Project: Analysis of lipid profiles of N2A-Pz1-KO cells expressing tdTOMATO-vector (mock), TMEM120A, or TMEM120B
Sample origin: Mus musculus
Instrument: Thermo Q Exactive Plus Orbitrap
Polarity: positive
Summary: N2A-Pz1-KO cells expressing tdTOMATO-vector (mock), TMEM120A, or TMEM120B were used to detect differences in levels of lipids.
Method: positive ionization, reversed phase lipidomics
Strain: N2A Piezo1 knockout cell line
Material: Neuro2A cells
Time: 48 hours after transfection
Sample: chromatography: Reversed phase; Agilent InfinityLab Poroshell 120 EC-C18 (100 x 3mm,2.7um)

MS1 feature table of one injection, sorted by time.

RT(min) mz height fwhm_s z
13.03 868.626 7.4e5 21 1
13.03 856.567 6.7e5 21 1
13.03 831.554 6.5e5 15 -
13.03 826.559 5.1e5 12 -
13.03 841.567 5.1e5 11 -
13.03 740.520 4.6e5 20 -
13.03 785.568 4.1e5 10 -
13.03 469.328 4.0e5 12 -
13.03 267.268 3.9e5 8 -
13.04 675.495 4.3e5 13 -
13.04 656.488 3.2e5 7 -
13.04 573.607 3.1e5 11 -
13.04 512.467 2.9e5 14 -
13.04 713.493 2.5e5 8 -
13.04 239.148 2.3e5 4 -
13.04 281.283 1.8e5 4 -
13.05 688.491 9.7e5 14 -
13.05 425.362 9.5e5 16 1
13.05 811.578 8.2e5 17 -
13.05 810.620 4.7e5 13 1
13.05 1235.797 2.4e5 7 -
13.05 697.478 2.3e5 9 -
13.05 664.622 2.2e5 10 -
13.07 830.551 1.4e6 15 -
13.07 849.583 1.0e6 14 -
13.07 895.609 6.8e5 16 1
13.07 1406.140 5.4e5 7 1
13.07 733.451 4.1e5 13 -
13.07 695.638 3.8e5 13 -
13.07 1433.103 2.9e5 7 1
13.07 837.593 2.5e5 11 -
13.07 1459.118 2.3e5 4 -
13.07 618.904 1.8e5 6 -
13.08 782.558 1.0e6 10 -
13.08 720.542 9.0e5 15 -
13.08 890.610 7.5e5 12 1
13.08 704.545 6.0e5 8 -
13.08 572.503 5.0e5 11 -
13.08 1511.135 4.9e5 7 1
13.08 1255.787 4.0e5 12 -
13.08 895.565 3.4e5 7 -
13.08 808.606 3.2e5 13 -
13.08 814.522 3.1e5 13 -
13.08 802.534 3.1e5 11 -
13.09 803.579 7.6e5 13 -
13.09 613.555 7.4e5 12 1
13.09 716.046 5.2e5 7 -
13.09 589.555 4.0e5 14 -
13.09 777.582 3.1e5 7 -
13.09 1702.115 1.7e5 10 -
13.11 1514.099 1.8e6 9 1
13.11 1436.067 1.1e6 7 1
13.11 807.657 8.6e5 11 -
13.11 707.584 7.0e5 11 -
13.11 850.587 5.0e5 14 -
13.11 762.507 4.7e5 11 1
13.11 1424.065 4.4e5 6 1
13.11 703.616 4.2e5 11 -
13.11 1778.143 2.4e5 4 -
13.11 852.574 2.3e5 10 -
13.11 744.492 2.3e5 3 -
13.11 1564.114 1.8e5 8 -
13.12 894.605 1.5e6 9 -
13.12 707.508 8.4e5 9 -
13.12 694.634 8.4e5 12 -
13.12 1463.086 8.0e5 12 -
13.12 793.641 7.6e5 9 1
13.12 226.252 6.7e5 10 -
13.12 1226.806 6.2e5 11 1
13.12 737.603 5.6e5 14 1
13.12 1571.107 4.8e5 9 1
13.12 381.372 4.8e5 11 -
13.12 1595.107 4.3e5 7 1
13.12 733.952 3.0e5 8 -
13.12 727.037 2.9e5 6 -
13.12 1754.145 2.6e5 7 1
13.12 552.635 2.5e5 15 -
13.12 806.589 2.4e5 12 -
13.13 717.527 8.8e5 6 2
13.13 830.568 8.4e5 14 1
13.13 579.534 7.7e5 10 1
13.13 1486.081 6.6e5 8 1
13.13 617.549 6.4e5 19 1
13.13 768.574 5.7e5 7 1
13.13 764.591 5.4e5 7 -
13.13 631.410 3.2e5 4 -
13.13 1616.128 3.1e5 6 -
13.13 1256.790 2.9e5 9 -
13.13 1703.125 2.3e5 7 -
13.13 717.049 2.1e5 5 -
13.15 607.556 1.2e6 14 -
13.15 788.576 1.0e6 12 1
13.15 1472.125 6.2e5 8 1
13.15 877.579 5.6e5 13 -
13.15 1450.082 3.9e5 12 -
13.15 1396.072 2.5e5 7 1
13.15 656.569 2.5e5 11 -
13.15 937.576 2.0e5 7 -
13.15 707.133 1.8e5 7 -
13.16 932.621 1.8e6 13 1
